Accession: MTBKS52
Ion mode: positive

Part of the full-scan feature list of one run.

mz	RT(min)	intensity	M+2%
624.279	4.94	9.8e0	-
186.963	4.96	3.2e1	-
102.096	4.96	3.1e1	-
112.021	4.96	1.6e1	-
596.169	4.96	1.0e1	-
130.015	4.96	5.1e0	-
449.120	4.97	8.1e0	-
111.524	4.97	7.1e0	-
112.015	5.00	2.0e1	-
182.985	5.02	2.9e1	-
649.265	5.02	5.1e0	-
139.992	5.03	1.0e1	-
112.019	5.04	1.5e1	-
100.510	5.04	1.4e1	-
114.973	5.04	1.1e1	-
493.151	5.05	2.5e1	-
111.986	5.05	2.5e1	-
111.982	5.06	2.4e1	-
143.963	5.07	1.4e1	-
112.964	5.07	1.1e1	-
569.323	5.07	1.9e1	-
110.021	5.07	1.8e1	-
159.968	5.07	1.1e1	-
137.997	5.07	9.0e0	-
201.011	5.09	3.8e1	-
112.021	5.09	2.3e1	-
509.141	5.09	2.3e1	-
102.094	5.10	3.0e1	-
137.976	5.10	5.1e0	-
318.041	5.11	1.4e1	-
351.068	5.11	8.1e0	-
114.973	5.12	1.1e1	-
317.033	5.12	4.2e1	-
107.076	5.13	5.1e0	-
130.973	5.14	4.2e1	-
802.233	5.14	3.2e1	-
358.281	5.14	9.1e0	-
158.005	5.17	1.2e1	-
771.710	5.17	6.1e0	-
153.009	5.17	5.4e0	-
112.966	5.18	9.1e0	-
155.005	5.19	3.8e1	-
100.513	5.19	1.4e1	-
625.190	5.19	1.1e1	-
110.026	5.20	1.3e1	-
182.986	5.21	3.0e1	-
111.983	5.21	2.0e1	-
209.158	5.22	2.6e1	-
551.238	5.22	6.1e0	-
354.091	5.23	3.3e1	-
100.510	5.23	1.2e1	-
115.967	5.23	1.7e1	-
114.975	5.23	1.3e1	-
892.188	5.24	1.3e1	-
112.020	5.25	2.1e1	-
110.018	5.25	1.6e1	-
139.964	5.27	1.0e1	-
140.001	5.27	9.1e0	-
102.033	5.27	9.1e0	-
546.060	5.28	2.3e1	-
792.614	5.28	1.6e1	-
522.255	5.28	1.3e1	-
757.201	5.29	3.5e1	-
495.619	5.29	3.0e1	-
546.042	5.29	2.4e1	-
508.143	5.29	1.1e1	-
593.059	5.30	3.1e1	-
689.208	5.30	1.4e1	-
1241.371	5.30	7.1e0	-
1009.173	5.31	4.5e1	-
631.116	5.31	1.8e1	-
469.044	5.31	1.5e1	-
100.517	5.32	9.1e0	-
214.182	5.33	3.0e1	-
466.135	5.33	2.1e1	-
111.988	5.33	1.7e1	-
845.205	5.34	4.6e1	-
351.074	5.34	1.9e1	-
467.047	5.34	1.1e1	-
145.962	5.34	5.8e0	-
182.991	5.34	3.0e1	-
155.003	5.36	4.4e1	-
112.019	5.36	2.4e1	-
142.967	5.36	1.2e1	-
186.964	5.37	2.5e1	-
112.962	5.37	1.3e1	-
169.977	5.38	1.7e1	-
258.891	5.38	8.1e0	-
171.997	5.38	8.1e0	-
185.994	5.39	1.5e1	-
100.512	5.39	1.3e1	-
114.970	5.39	1.2e1	-
158.010	5.39	9.5e0	-
112.968	5.40	7.1e0	-
143.968	5.43	1.2e1	-
140.998	5.43	9.7e0	-
149.027	5.43	5.1e0	-
149.957	5.44	8.1e0	-
111.990	5.45	2.3e1	-
659.193	5.46	4.3e1	-
303.893	5.47	7.7e0	-
158.008	5.48	1.1e1	-
107.078	5.48	8.1e0	-
313.909	5.48	5.1e0	-
159.969	5.49	1.0e1	-
145.941	5.50	1.2e1	-
963.272	5.50	7.1e0	-
754.263	5.51	4.0e1	-
745.204	5.51	2.5e1	-
112.965	5.52	1.3e1	-
114.976	5.52	9.8e0	-
102.094	5.53	2.4e1	-
514.146	5.54	1.0e1	-
673.228	5.54	6.1e0	-
717.166	5.55	7.1e0	-
802.240	5.56	3.7e1	-
100.509	5.56	1.5e1	-
130.007	5.56	1.3e1	-
592.206	5.56	9.1e0	-
100.014	5.58	7.1e0	-
201.013	5.59	3.2e1	-
159.973	5.59	7.6e0	-
140.999	5.60	9.0e0	-
147.968	5.60	5.1e0	-
185.985	5.61	1.4e1	-
100.512	5.62	1.6e1	-
143.956	5.63	1.2e1	-
599.313	5.64	2.7e1	-
788.274	5.64	5.1e0	-
110.021	5.65	2.8e1	-
145.943	5.65	1.8e1	-
142.968	5.67	1.1e1	-
114.969	5.67	8.1e0	-
130.010	5.68	5.5e0	-
567.172	5.69	4.3e1	-
201.012	5.69	2.9e1	-
130.973	5.71	4.6e1	-
186.963	5.71	4.2e1	-
741.198	5.71	2.9e1	-
788.135	5.71	1.5e1	-
494.140	5.71	1.1e1	-
158.011	5.71	1.1e1	-
236.945	5.71	7.1e0	-
142.965	5.72	1.1e1	-
236.176	5.72	5.1e0	-
112.020	5.74	2.6e1	-
331.097	5.76	2.0e1	-
182.988	5.78	3.5e1	-
139.991	5.78	1.9e1	-
169.984	5.78	2.0e1	-
115.969	5.78	1.8e1	-
580.154	5.78	1.7e1	-
159.967	5.79	9.1e0	-
155.972	5.80	5.1e0	-
158.008	5.81	1.2e1	-
114.973	5.81	1.0e1	-
559.168	5.81	7.1e0	-
117.969	5.81	6.1e0	-
139.963	5.82	1.1e1	-
186.965	5.83	3.8e1	-
258.894	5.83	6.1e0	-
227.028	5.86	9.1e0	-
139.047	5.89	2.1e1	-
201.013	5.90	3.3e1	-
158.002	5.90	1.1e1	-
145.931	5.90	8.1e0	-
169.981	5.91	2.1e1	-
100.510	5.91	1.5e1	-
527.161	5.91	1.1e1	-
689.222	5.93	1.7e1	-
102.095	5.94	3.5e1	-
100.012	5.94	6.1e0	-
156.966	5.94	8.1e0	-
185.985	5.95	1.5e1	-
1137.216	5.96	9.1e0	-
115.969	5.97	1.7e1	-
114.969	5.97	1.3e1	-
182.986	5.98	3.6e1	-
158.007	5.98	8.1e0	-
1048.418	5.98	5.1e0	-
211.138	5.99	1.0e1	-
241.894	6.00	1.0e1	-
117.959	6.00	8.1e0	-
112.958	6.00	6.1e0	-
1704.884	6.00	1.5e1	-
100.018	6.00	5.2e0	-
112.958	6.01	6.1e0	-
143.970	6.02	1.3e1	-
139.966	6.02	7.1e0	-
775.224	6.05	2.5e1	-
102.093	6.07	2.7e1	-
201.015	6.09	3.5e1	-
332.092	6.09	5.1e0	-
186.964	6.10	4.6e1	-
139.988	6.10	1.3e1	-
201.010	6.11	4.1e1	-
671.197	6.11	1.9e1	-
258.886	6.11	9.1e0	-
672.215	6.11	1.1e1	-
155.006	6.12	4.4e1	-
115.970	6.13	1.9e1	-
331.090	6.13	1.6e1	-
158.012	6.13	1.6e1	-
112.519	6.13	6.9e0	-
184.992	6.15	1.2e1	-
111.523	6.15	1.0e1	-
182.987	6.16	4.6e1	-
139.968	6.16	1.3e1	-
303.885	6.16	6.1e0	-
117.963	6.17	1.2e1	-
111.987	6.18	2.8e1	-
110.022	6.18	2.3e1	-
113.013	6.18	5.1e0	-
126.961	6.20	9.1e0	-
659.194	6.21	1.7e1	-
130.011	6.21	9.1e0	-
275.901	6.21	6.7e0	-
155.002	6.22	4.2e1	-
159.970	6.22	1.3e1	-
149.960	6.22	9.1e0	-
478.151	6.24	9.1e0	-
115.972	6.25	2.1e1	-
100.511	6.25	1.6e1	-
107.077	6.26	5.1e0	-
331.093	6.27	1.6e1	-
287.063	6.27	3.6e1	-
689.214	6.28	4.6e1	-
114.977	6.28	1.0e1	-
171.997	6.29	1.2e1	-
481.320	6.30	1.7e1	-
430.131	6.31	2.6e1	-
186.958	6.33	3.8e1	-
669.202	6.33	2.5e1	-
613.157	6.33	8.1e0	-
478.152	6.34	1.6e1	-
155.000	6.35	4.3e1	-
801.216	6.37	3.5e1	-
547.294	6.38	2.4e1	-
185.992	6.38	1.6e1	-
880.177	6.38	6.1e0	-
113.013	6.38	5.1e0	-
177.062	6.38	1.2e1	-
600.336	6.39	7.1e0	-
201.011	6.40	3.5e1	-
177.057	6.40	1.5e1	-
115.970	6.41	2.3e1	-
145.938	6.41	1.5e1	-
171.994	6.42	1.3e1	-
169.980	6.43	1.8e1	-
143.967	6.43	1.3e1	-
125.981	6.43	6.1e0	-
111.989	6.44	2.4e1	-
112.962	6.46	1.2e1	-
130.007	6.46	6.1e0	-
112.019	6.47	3.8e1	-
185.992	6.47	1.6e1	-
101.504	6.48	5.1e0	-
111.522	6.49	1.1e1	-
102.094	6.50	3.1e1	-
147.972	6.50	6.1e0	-
110.527	6.50	5.1e0	-
112.522	6.51	6.7e0	-
110.021	6.53	2.9e1	-
184.993	6.53	1.5e1	-
102.511	6.54	5.1e0	-
171.998	6.54	1.6e1	-
102.040	6.55	6.5e0	-
140.956	6.55	6.1e0	-
115.969	6.57	2.3e1	-
182.985	6.58	3.8e1	-
201.014	6.58	3.5e1	-
764.423	6.59	1.2e1	-
513.303	6.60	5.1e0	-
139.963	6.60	1.2e1	-
165.993	6.60	6.1e0	-
185.987	6.62	2.1e1	-
100.511	6.62	2.0e1	-
142.969	6.62	1.5e1	-
159.968	6.63	1.8e1	-
241.893	6.65	1.5e1	-
186.965	6.66	4.2e1	-
165.988	6.66	1.1e1	-
145.976	6.66	6.1e0	-
102.096	6.67	3.1e1	-
115.972	6.67	2.0e1	-
156.972	6.68	9.1e0	-
143.966	6.71	1.0e1	-
241.887	6.72	1.8e1	-
102.014	6.74	6.1e0	-
201.016	6.75	3.7e1	-
112.021	6.75	2.8e1	-
158.006	6.75	1.2e1	-
130.973	6.76	4.4e1	-
114.973	6.76	1.2e1	-
143.961	6.77	1.5e1	-
102.031	6.77	8.0e0	-
112.017	6.78	2.9e1	-
201.013	6.80	3.3e1	-
107.078	6.81	7.1e0	-
493.125	6.82	6.1e0	-
275.902	6.82	6.1e0	-
185.991	6.83	2.3e1	-
102.094	6.84	2.4e1	-
241.891	6.84	2.1e1	-
182.989	6.86	4.5e1	-
169.981	6.87	1.8e1	-
130.015	6.87	8.1e0	-
140.958	6.87	6.1e0	-
201.012	6.87	2.9e1	-
115.967	6.88	1.6e1	-
149.951	6.88	9.1e0	-
258.900	6.89	1.3e1	-
145.941	6.89	1.2e1	-
159.970	6.90	1.3e1	-
110.021	6.92	2.8e1	-
110.525	6.93	7.1e0	-
155.976	6.94	6.1e0	-
201.015	6.95	4.2e1	-
236.945	6.95	5.1e0	-
144.973	6.96	7.1e0	-
156.988	6.98	9.2e0	-
137.969	6.98	1.0e1	-
113.021	6.98	6.1e0	-
258.894	6.99	1.2e1	-
126.972	7.01	5.1e0	-
184.983	7.02	1.2e1	-
144.991	7.02	5.1e0	-
100.510	7.04	1.9e1	-
137.995	7.04	6.1e0	-
145.947	7.04	1.2e1	-
430.016	7.04	1.0e1	-
155.006	7.05	4.2e1	-
169.978	7.06	1.9e1	-
497.129	7.06	9.1e0	-
182.988	7.07	4.4e1	-
115.968	7.07	1.7e1	-
113.019	7.08	9.9e0	-
137.962	7.08	6.1e0	-
186.962	7.09	4.2e1	-
102.018	7.10	7.1e0	-
307.088	7.13	2.0e1	-
385.164	7.13	1.9e1	-
308.100	7.13	5.1e0	-
383.158	7.14	2.7e1	-
100.514	7.15	1.7e1	-
301.075	7.15	2.1e1	-
112.960	7.15	1.3e1	-
155.980	7.16	7.1e0	-
156.007	7.16	6.5e0	-
135.121	7.17	5.2e0	-
276.206	7.18	1.9e1	-
497.152	7.18	1.8e1	-
145.937	7.18	1.3e1	-
184.986	7.18	1.1e1	-
126.958	7.18	7.3e0	-
113.018	7.19	1.3e1	-
137.965	7.19	6.1e0	-
201.011	7.20	3.5e1	-
111.984	7.20	2.7e1	-
111.986	7.21	3.4e1	-
185.987	7.21	1.7e1	-
186.959	7.22	3.7e1	-
115.970	7.23	2.4e1	-
241.892	7.24	1.8e1	-
111.522	7.25	1.4e1	-
184.991	7.27	1.6e1	-
112.522	7.28	8.1e0	-
172.002	7.30	1.5e1	-
100.012	7.30	7.1e0	-
219.034	7.30	5.1e0	-
112.964	7.31	1.4e1	-
102.131	7.31	8.4e0	-
102.029	7.31	8.1e0	-
182.986	7.32	4.0e1	-
185.992	7.32	2.4e1	-
182.993	7.33	3.8e1	-
145.959	7.33	1.2e1	-
112.019	7.34	4.3e1	-
111.519	7.34	1.1e1	-
125.970	7.36	5.7e0	-
140.953	7.36	5.1e0	-
114.968	7.37	9.1e0	-
243.889	7.37	5.1e0	-
127.042	7.38	6.1e0	-
101.513	7.38	6.1e0	-
113.019	7.40	1.0e1	-
102.038	7.40	5.5e0	-
143.965	7.42	1.5e1	-
171.996	7.42	1.4e1	-
115.971	7.44	2.3e1	-
156.968	7.44	8.0e0	-
100.011	7.46	6.1e0	-
165.130	7.49	2.4e1	-
147.118	7.49	1.9e1	-
110.022	7.50	2.9e1	-
323.090	7.50	1.9e1	-
140.963	7.50	7.5e0	-
137.977	7.50	6.1e0	-
110.520	7.51	6.0e0	-
283.068	7.52	1.0e1	-
